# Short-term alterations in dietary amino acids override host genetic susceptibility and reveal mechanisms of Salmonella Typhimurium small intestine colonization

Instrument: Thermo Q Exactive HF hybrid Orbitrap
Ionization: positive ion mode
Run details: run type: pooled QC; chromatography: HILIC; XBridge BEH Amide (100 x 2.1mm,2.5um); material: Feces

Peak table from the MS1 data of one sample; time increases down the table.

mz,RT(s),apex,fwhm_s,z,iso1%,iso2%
158.1540,78,6.6e5,4,-,-,-
438.3786,78,6.5e5,4,-,-,-
540.3014,78,6.2e5,6,1,28,-
208.1697,78,5.8e5,5,-,-,-
482.4050,78,5.4e5,5,-,-,-
354.3365,78,5.1e5,4,-,-,-
179.1067,78,5.0e5,11,-,-,-
293.2110,78,4.6e5,8,-,-,-
211.1693,78,4.4e5,7,-,-,-
157.0860,78,4.3e5,9,-,-,-
107.0855,78,4.2e5,8,-,-,-
318.1910,78,3.2e6,5,-,-,-
392.2277,78,2.7e6,6,1,20,-
380.2277,78,2.3e6,6,1,18,-
387.1800,78,1.9e6,4,-,-,-
332.2793,78,1.5e6,4,1,22,-
111.0804,78,1.5e6,7,-,-,-
454.2645,78,1.3e6,6,1,20,-
448.2540,78,1.0e6,6,-,-,-
422.2382,78,7.5e5,9,-,-,-
261.2213,78,7.1e5,4,-,-,-
599.2866,78,7.1e5,4,1,29,-
153.0910,78,5.9e5,8,-,-,-
123.1168,78,5.6e5,6,-,-,-
394.3526,78,5.4e5,4,-,-,-
431.3843,78,5.3e5,5,-,-,-
526.4313,78,5.2e5,4,-,-,-
356.2793,78,4.5e5,4,-,-,-
546.3999,78,4.5e5,5,-,-,-
295.1904,78,4.2e5,6,-,-,-
95.0858,79,1.4e6,8,-,-,-
348.2016,79,1.2e6,6,-,-,-
101.0598,79,7.3e5,10,-,-,-
137.0962,79,6.9e5,10,-,-,-
155.1067,79,6.8e5,10,-,-,-
171.1016,79,6.1e5,7,-,-,-
332.2066,79,5.7e5,8,-,-,-
127.0753,79,4.7e5,8,-,-,-
332.1703,79,4.4e5,6,-,-,-
450.2696,79,1.1e6,6,1,26,-
364.2327,79,1.1e6,6,-,-,-
438.2696,79,6.0e5,7,-,-,-
181.1223,79,5.1e5,9,-,-,-
488.2755,79,2.2e6,4,-,-,-
410.2206,79,1.9e6,4,1,21,7
376.2328,79,9.9e5,7,1,23,-
121.1011,79,6.7e5,11,-,-,-
141.0910,79,6.7e5,11,-,-,-
528.3015,79,6.5e5,6,-,-,-
293.1957,79,6.3e5,4,-,-,-
524.3066,79,5.2e5,6,-,-,-
277.2162,79,5.2e5,6,-,-,-
570.4576,79,5.1e5,4,-,-,-
590.4263,79,4.3e5,5,-,-,-
167.1067,79,5.8e5,7,-,-,-
139.0754,79,5.2e5,11,-,-,-
213.1122,79,4.7e5,7,-,-,-
285.0757,80,3.0e6,4,1,19,-
274.1648,80,1.3e6,4,1,16,-
211.1329,80,8.3e5,11,-,-,-
320.2067,80,8.2e5,7,-,-,-
394.2071,80,5.8e5,8,-,-,-
272.1492,80,5.7e5,5,-,-,-
394.2435,80,5.4e5,8,-,-,-
246.1700,80,5.0e5,6,-,-,-
109.0647,80,4.8e5,11,-,-,-
125.0961,80,4.7e5,7,-,-,-
225.1485,80,4.5e5,6,-,-,-
197.1537,80,4.3e5,6,-,-,-
607.3491,80,9.9e5,4,1,37,-
609.3649,80,7.8e5,4,-,-,-
489.2789,80,5.6e5,5,-,-,-
310.2223,80,4.5e5,4,-,-,-
279.0933,80,7.1e5,4,-,-,-
349.2736,80,4.2e5,4,-,-,-
272.2219,80,4.9e5,4,-,-,-
350.1808,80,4.7e5,9,-,-,-
535.2704,81,7.2e5,5,1,35,-
214.1802,81,6.1e5,5,-,-,-
320.1703,81,5.6e5,8,-,-,-
109.1011,81,1.2e6,8,-,-,-
453.3686,81,4.3e5,5,-,-,-
260.1492,81,9.2e5,5,-,-,-
326.3780,82,2.1e6,4,1,23,-
563.2652,82,1.3e6,6,-,-,-
391.2841,82,5.6e5,5,-,-,-
215.1279,82,5.2e5,7,-,-,-
585.2708,82,7.8e5,5,-,-,-
255.1227,82,7.1e5,4,-,-,-
115.0753,83,1.1e6,9,-,-,-
352.1964,83,9.5e5,6,-,-,-
266.1725,83,6.2e5,4,1,17,-
204.1231,83,6.2e5,4,-,-,-
288.2281,83,4.4e5,4,-,-,-
123.0804,83,2.4e6,12,1,10,-
171.1492,83,1.4e6,4,1,11,-
180.1019,83,8.7e5,6,1,14,-
133.0859,83,6.9e5,3,-,-,-
289.2484,83,5.6e5,4,-,-,-
384.2953,83,5.2e5,4,-,-,-
564.2687,83,4.9e5,5,-,-,-
538.1445,83,4.7e5,5,1,38,35
617.3310,83,6.7e5,4,1,39,-
278.1598,84,2.5e6,4,1,15,-
151.0966,84,1.5e6,4,-,-,-
252.2169,84,7.6e5,4,-,-,-
89.0601,84,6.0e5,3,-,-,-
145.1224,84,4.3e5,4,-,-,-
336.2014,84,2.4e6,6,1,17,-
594.3367,84,2.4e6,4,-,-,-
169.0860,84,1.8e6,8,1,13,-
410.2381,84,8.0e5,13,-,-,-
597.3647,84,7.6e5,4,1,46,-
340.3572,84,7.4e5,4,1,30,-
366.2121,84,5.1e5,7,-,-,-
243.1227,84,4.3e5,5,-,-,-
304.2998,84,2.6e6,3,1,25,-
332.3310,84,1.9e6,4,1,24,-
216.1959,84,7.5e5,4,-,-,-
324.2015,84,7.4e5,6,-,-,-
165.0911,84,4.4e5,12,-,-,-
333.2633,84,2.4e6,4,1,19,-
262.1649,84,9.0e5,9,1,19,-
292.1753,84,7.6e5,6,-,-,-
212.1645,85,1.6e6,4,1,13,-
230.1751,85,1.3e6,4,1,16,-
348.2742,85,5.1e5,5,-,-,-
245.1384,85,5.0e5,5,-,-,-
183.1017,85,1.8e6,5,-,-,-
309.2270,85,1.6e6,4,1,14,-
338.3415,85,1.2e6,6,1,22,-
227.1277,85,9.1e5,5,1,13,-
326.2535,85,5.9e5,4,1,22,-
218.1387,85,4.7e5,6,-,-,-
172.1332,85,4.3e5,6,-,-,-
346.3103,86,5.2e5,4,-,-,-
390.3364,86,5.1e5,4,1,23,-
235.1692,86,4.5e5,5,-,-,-
342.3729,86,8.5e5,4,-,-,-
216.1595,86,8.1e5,4,-,-,-
198.1489,87,1.5e6,4,1,14,-
361.3137,87,9.4e5,4,1,24,-
411.1912,87,7.5e5,4,-,-,-
655.2759,87,5.9e5,4,1,43,-
946.5278,87,4.5e5,4,1,55,-
318.2790,88,2.5e6,3,1,21,-
348.3259,88,7.0e5,4,1,27,-
256.1542,88,3.2e6,5,1,15,-
362.3051,88,1.4e6,4,1,29,-
134.0600,88,8.0e5,4,-,-,-
301.2120,88,7.3e5,4,-,-,-
303.1701,88,5.8e5,4,-,-,-
695.3071,89,6.5e5,4,1,44,-
295.2114,89,4.2e5,4,-,-,-
392.2099,89,9.3e5,5,-,-,-
230.2479,89,7.5e5,3,1,18,-
184.1333,89,5.9e5,4,-,-,-
111.1167,90,1.2e6,3,1,11,-
320.2946,90,2.1e6,3,1,24,-
181.0260,90,5.9e5,3,-,-,-
430.3889,90,4.2e5,5,1,30,-
237.1696,91,1.7e6,3,1,13,-
402.3576,91,4.3e5,3,-,-,-
264.0535,91,3.1e6,3,1,10,-
193.1435,91,8.1e5,3,-,-,-
309.2058,91,6.6e5,6,-,-,-
334.2738,92,2.3e6,5,1,22,-
91.0545,92,5.5e5,7,-,-,-
530.3143,92,8.7e5,3,-,-,-
429.3724,92,5.6e5,3,-,-,-
498.3785,92,1.5e6,3,1,33,-
459.1283,92,1.4e6,4,1,23,-
371.3347,92,1.0e6,4,-,-,-
401.3411,92,8.1e5,3,-,-,-
375.3291,92,7.4e5,3,-,-,-
383.3304,92,6.7e5,3,1,34,-
285.2059,92,6.6e5,4,-,-,-
468.3082,92,6.4e5,4,-,-,-
480.3317,92,6.3e5,5,-,-,-
242.1385,92,4.2e5,3,-,-,-
544.3396,92,3.3e6,4,1,29,17
534.3456,92,2.7e6,3,1,30,11
482.3237,92,2.4e6,4,1,22,-
598.4321,92,2.1e6,3,1,45,-
456.3316,92,2.0e6,4,1,25,-
484.3631,92,1.7e6,4,1,31,-
591.3174,92,1.5e6,4,1,39,-
454.2925,92,1.2e6,3,1,25,-
612.4102,92,1.2e6,3,1,37,-
346.2920,92,1.2e6,3,-,-,-
482.3472,92,1.2e6,5,1,27,-
478.2924,92,1.1e6,4,1,31,-
546.3093,92,1.1e6,6,1,32,-
170.1175,92,1.1e6,4,-,-,-
348.9436,92,1.0e6,4,-,-,-
345.6642,92,1.0e6,4,2,39,-
468.2625,92,9.6e5,3,1,35,-
485.2870,92,9.0e5,3,1,25,-
377.2086,92,8.3e5,3,-,-,-
579.3898,92,7.6e5,3,1,41,-
188.1281,92,6.9e5,3,-,-,-
209.1383,92,6.5e5,3,-,-,-
428.3005,92,6.5e5,3,1,44,-
223.1539,92,6.5e5,4,-,-,-
605.3332,92,6.5e5,3,1,34,-
375.1925,92,6.4e5,2,-,-,-
344.2797,92,6.3e5,3,-,-,-
562.3042,92,5.5e5,4,1,48,-
373.2736,92,5.5e5,4,-,-,-
184.0734,92,5.3e5,4,-,-,-
599.2861,92,5.1e5,3,-,-,-
374.3625,92,5.0e5,3,-,-,-
320.2582,92,4.6e5,2,-,-,-
508.3396,92,4.6e5,4,-,-,-
343.2953,92,4.5e5,4,-,-,-
458.3474,92,4.5e5,3,-,-,-
393.2035,92,4.2e5,2,-,-,-
372.3470,93,3.4e6,3,1,25,-
100.0758,93,3.4e6,1,-,-,-
86.8232,93,2.8e6,4,-,-,-
562.3404,93,2.0e6,3,1,27,-
86.8240,93,1.4e6,4,-,-,-
114.0913,93,1.3e6,3,-,-,-
518.3239,93,1.2e6,3,-,-,-
436.3782,93,1.2e6,4,1,41,-
171.1379,93,1.1e6,4,-,-,-
640.4052,93,9.6e5,3,-,-,-
146.9803,93,8.3e5,3,-,-,-
362.2532,93,7.6e5,3,-,-,-
385.3462,93,7.6e5,3,-,-,-
364.3204,93,7.3e5,2,-,-,-
428.2100,93,7.1e5,4,1,45,-
575.3358,93,7.0e5,4,-,-,-
466.3163,93,6.5e5,3,-,-,-
165.0910,93,6.5e5,4,-,-,-
439.3183,93,6.4e5,3,-,-,-
494.3473,93,6.2e5,3,-,-,-
557.3614,93,6.0e5,3,1,47,-
454.3526,93,6.0e5,4,-,-,-
468.3682,93,5.9e5,4,1,38,-
87.0740,93,5.7e5,3,-,-,-
532.3301,93,5.5e5,4,-,-,-
382.2587,93,5.3e5,3,-,-,-
548.3708,93,5.0e5,4,1,48,-
300.2896,93,4.9e5,4,-,-,-
336.2895,93,4.7e5,3,-,-,-
272.2582,93,4.7e5,3,-,-,-
576.3393,93,4.5e5,2,-,-,-
450.3573,93,4.3e5,3,-,-,-
499.2916,93,3.1e6,4,-,-,-
593.3333,93,2.9e6,4,1,32,-
568.3395,93,2.4e6,4,1,35,-
348.2962,93,2.2e6,2,-,-,-
144.9821,93,1.7e6,3,-,-,-
529.2938,93,1.5e6,4,-,-,-
430.3161,93,1.1e6,3,-,-,-
306.2425,93,1.0e6,3,-,-,-
546.3554,93,9.0e5,4,1,29,-
542.3238,93,8.4e5,3,-,-,-
642.4210,93,8.2e5,4,1,52,-
342.2999,93,7.8e5,3,-,-,-
640.4414,93,7.6e5,3,-,-,-
189.1485,93,7.4e5,4,-,-,-
489.1390,93,7.0e5,2,-,-,-
614.4261,93,5.9e5,4,1,51,-
412.3056,93,5.6e5,4,-,-,-
410.2899,93,5.6e5,3,-,-,-
650.4389,93,4.9e5,3,-,-,-
378.3001,93,4.6e5,4,-,-,-
494.3239,93,1.4e6,4,1,37,-
111.0915,93,7.7e5,3,-,-,-
648.3737,93,6.8e5,4,-,-,-
470.3837,93,6.3e5,3,1,39,-
579.3786,93,5.4e5,3,-,-,-
538.3196,93,5.1e5,3,-,-,-
291.1953,93,4.9e5,3,-,-,-
416.2276,93,4.8e5,4,-,-,-
613.1634,93,4.3e5,9,1,58,-
510.3553,94,1.3e6,4,-,-,-
626.4260,94,5.8e5,4,1,47,-
88.0760,94,5.5e5,5,-,-,-
417.3363,94,4.7e5,3,-,-,-
570.3272,94,4.5e5,3,-,-,-
578.3355,94,4.4e5,3,-,-,-
532.2936,94,4.2e5,2,-,-,-
534.3092,94,2.9e6,4,1,29,11
516.3002,94,1.7e6,4,1,29,14
514.3021,94,1.2e6,4,-,-,-
587.3722,94,6.0e5,5,-,-,-
530.2976,94,6.0e5,2,-,-,-
480.3081,94,5.9e5,4,-,-,-
566.3517,94,5.8e5,3,-,-,-
628.4051,94,5.1e5,3,-,-,-
700.3371,94,4.6e5,4,1,54,-
536.3249,94,1.3e6,4,1,42,-
386.3260,94,6.3e5,4,-,-,-
462.2670,94,5.0e5,6,-,-,-
116.0705,94,4.9e5,17,-,-,-
574.3599,94,4.4e5,4,-,-,-
418.3314,94,5.2e5,3,-,-,-
997.5850,95,1.8e6,3,1,49,-
573.3566,95,1.1e6,6,-,-,-
612.1631,95,7.6e5,11,-,-,-
397.1789,95,5.9e5,5,1,34,-
478.2622,95,6.6e5,6,-,-,-
105.0699,95,4.8e5,6,-,-,-
1016.6264,95,5.5e5,3,1,44,-
129.3305,95,4.5e5,5,-,-,-
556.3299,96,1.0e6,5,1,41,-
432.2801,96,5.4e5,4,-,-,-
575.3722,96,4.8e5,4,1,55,-
580.3512,96,2.8e6,5,1,34,-
995.5690,96,1.1e6,5,-,-,-
499.3198,96,7.3e5,6,-,-,-
484.2893,96,9.5e5,4,1,24,-
503.3031,96,5.8e5,4,-,-,-
650.3896,96,4.7e5,4,-,-,-
402.2848,96,4.6e5,4,-,-,-
520.3299,96,7.1e5,4,1,29,-
388.2537,96,4.6e5,4,-,-,-
331.2048,97,4.2e5,4,1,31,-
100.0758,97,2.6e6,1,-,-,-
515.2869,97,1.6e6,5,1,16,-
1013.5791,97,1.1e6,5,1,53,-
996.5726,97,6.6e5,4,-,-,-
1030.6062,97,5.1e5,3,1,50,-
247.1079,97,3.7e6,2,-,-,-
74.0964,97,2.0e6,2,-,-,-
522.2860,97,7.3e5,11,-,-,-
533.3055,98,1.3e6,5,-,-,-
526.3139,98,4.1e5,7,1,27,-
503.3146,98,1.9e6,6,-,-,-
559.3410,98,4.8e5,7,-,-,-
245.1496,99,7.8e5,6,-,-,-
504.3182,99,5.2e5,6,-,-,-
272.1603,100,7.6e5,5,-,-,-
273.1807,101,1.1e6,5,1,15,-
74.0964,101,2.8e6,3,-,-,-
100.0758,101,2.8e6,2,-,-,-
536.2650,101,4.6e5,9,1,30,-
100.0758,102,2.8e6,2,-,-,-
74.0964,104,3.1e6,3,-,-,-
363.2164,105,4.4e5,7,1,26,-
776.2317,106,3.1e6,10,1,70,51
594.3997,106,2.9e6,5,1,38,-
599.3551,106,5.7e5,4,1,35,-
598.4310,108,2.7e6,4,1,36,9
86.8232,108,1.3e6,4,-,-,-
86.8240,108,6.9e5,4,-,-,-
346.2921,108,5.2e5,4,-,-,-
626.4258,108,4.8e5,4,1,42,-
484.3630,108,6.8e5,6,-,-,-
348.9435,108,4.3e5,4,-,-,-
345.6641,109,4.6e5,4,-,-,-
534.3457,109,7.1e5,4,-,-,-
97.0398,110,1.9e6,5,-,-,-
348.2963,110,7.2e5,1,-,-,-
466.3162,110,6.7e5,4,1,30,-
456.3316,110,1.6e6,4,1,28,4
401.3412,110,5.0e5,4,-,-,-
234.1488,110,1.7e6,4,-,-,-
612.4103,110,1.7e6,4,1,34,7
565.3597,110,1.6e6,4,1,17,-
92.0372,110,7.4e5,14,-,-,-
396.1712,110,5.4e5,4,-,-,-
482.3475,110,2.9e6,5,1,29,-
208.0604,110,6.0e5,4,-,-,-
382.2586,110,4.5e5,4,1,25,-
249.1037,111,2.6e6,4,-,-,-
430.3162,111,1.1e6,4,1,22,-
100.0758,111,9.5e5,5,-,-,-
643.2795,111,5.1e5,3,1,45,-
292.1657,111,1.2e6,6,-,-,-
642.4209,111,6.7e5,7,-,-,-
297.1444,111,5.4e5,5,1,25,-
515.1906,111,3.6e6,4,1,27,9
492.2023,111,2.5e6,4,-,-,-
711.4212,111,8.8e5,3,1,42,11
230.1008,111,7.9e5,4,-,-,-
228.0911,111,5.4e5,4,-,-,-
246.1017,112,3.4e6,4,-,-,-
548.3251,112,9.3e5,7,1,32,6
155.1543,112,7.9e5,3,1,14,-
269.0898,112,1.8e6,5,1,12,6
291.1453,112,1.6e6,5,1,11,6
428.3006,112,6.6e5,4,1,24,-
514.1843,112,4.3e5,4,-,-,-
240.1522,114,6.8e5,8,-,-,-
300.2016,115,2.9e6,8,1,13,-
344.2278,115,1.6e6,8,1,15,-
480.2777,115,1.3e6,14,1,27,-
256.1754,115,2.3e6,8,-,-,-
388.2539,115,1.1e6,7,1,17,-
283.1750,115,1.1e6,8,1,15,-
133.0859,115,4.2e5,9,-,-,-
212.1493,116,1.0e6,7,-,-,-
614.4261,116,1.7e6,7,1,33,8
432.2803,116,8.1e5,8,-,-,-
480.3319,116,4.2e5,6,1,29,-
124.0587,116,2.0e6,4,1,3,-
